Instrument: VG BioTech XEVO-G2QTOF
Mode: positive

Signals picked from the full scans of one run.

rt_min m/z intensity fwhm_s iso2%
6.43 169.978 3.0e2 3 -
6.43 171.994 2.0e2 2 -
6.44 169.082 2.2e2 2 -
6.44 147.932 1.9e2 4 -
6.44 110.019 3.8e2 2 -
6.44 158.000 1.7e2 2 -
6.45 130.049 1.5e2 5 -
6.45 94.045 1.4e2 1 -
6.45 171.138 2.1e2 3 -
6.45 139.987 2.2e2 3 -
6.45 184.988 2.0e2 1 -
6.45 223.164 1.4e2 2 -
6.46 169.090 1.2e2 1 -
6.47 171.146 1.5e2 2 -
6.47 130.964 2.5e2 2 -
6.48 171.142 2.2e2 2 -
6.48 171.136 1.9e2 1 -
6.48 195.997 1.3e2 3 -
6.48 199.987 1.3e2 2 -
6.48 223.992 1.3e2 2 -
6.49 153.130 2.4e2 3 -
6.49 246.151 2.3e2 2 -
6.49 188.956 1.7e2 3 -
6.49 199.179 2.2e2 2 -
6.50 197.151 1.2e2 3 -
6.51 455.286 2.8e2 1 -
6.51 471.272 2.5e2 2 -
6.51 158.002 2.0e2 2 -
6.51 609.207 1.5e2 4 -
6.51 604.361 1.4e2 4 -
6.51 186.952 1.4e2 3 -
6.51 536.250 2.4e2 2 -
6.51 455.269 2.0e2 2 -
6.51 186.960 1.8e2 5 -
6.51 409.278 1.4e2 5 -
6.52 553.254 2.4e2 4 -
6.52 293.185 1.7e2 4 -
6.52 534.340 1.7e2 4 -
6.52 435.241 1.5e2 4 -
6.52 588.283 1.4e2 4 -
6.52 128.951 2.4e2 7 -
6.52 293.196 3.1e2 3 -
6.52 456.290 1.9e2 3 -
6.52 295.229 1.8e2 6 -
6.52 536.235 1.3e2 3 -
6.53 125.096 3.0e2 4 -
6.53 471.277 2.3e2 4 -
6.53 163.040 1.8e2 3 -
6.53 517.225 1.8e2 5 -
6.53 169.122 1.3e2 3 -
6.56 453.268 3.3e2 5 -
6.56 223.983 1.4e2 3 -
6.57 184.987 3.2e2 3 -
6.57 102.034 2.0e2 4 -
6.57 110.020 2.3e2 9 -
6.57 135.118 1.4e2 3 -
6.57 169.977 2.8e2 10 -
6.57 552.286 1.4e2 2 -
6.58 130.007 1.5e2 2 -
6.58 690.367 1.7e2 3 -
6.59 186.954 1.9e2 2 -
6.59 171.114 1.2e2 2 -
6.60 112.518 1.7e2 5 -
6.60 113.017 1.4e2 3 -
6.60 183.137 1.4e2 2 -
6.60 188.961 1.3e2 2 -
6.60 197.160 1.3e2 6 -
6.60 147.935 1.2e2 2 -
6.61 528.194 1.4e2 1 -
6.61 195.994 1.2e2 2 -
6.61 493.191 3.4e2 2 -
6.61 185.155 1.7e2 2 -
6.61 527.191 2.2e2 2 -
6.61 293.214 2.0e2 5 -
6.61 163.037 1.8e2 3 -
6.61 690.357 1.7e2 3 -
6.61 365.130 1.4e2 1 -
6.61 182.984 1.4e2 3 -
6.62 111.521 3.1e2 2 -
6.62 139.988 3.0e2 3 -
6.62 90.506 2.7e2 2 -
6.62 167.144 1.5e2 6 -
6.62 149.931 1.9e2 2 -
6.63 186.958 1.9e2 3 -
6.63 139.991 1.8e2 2 -
6.63 148.058 1.5e2 4 -
6.63 163.040 1.5e2 1 -
6.63 188.957 1.4e2 4 -
6.63 453.256 2.1e2 1 -
6.63 365.141 1.7e2 2 -
6.63 186.979 1.7e2 1 -
6.63 142.120 1.4e2 2 -
6.64 493.178 1.6e2 2 -
6.65 435.247 2.5e2 1 -
6.65 527.191 1.6e2 2 -
6.65 552.227 1.7e2 2 -
6.65 90.508 1.7e2 2 -
6.65 190.957 1.6e2 4 -
6.65 453.276 1.6e2 2 -
6.65 183.140 1.5e2 2 -
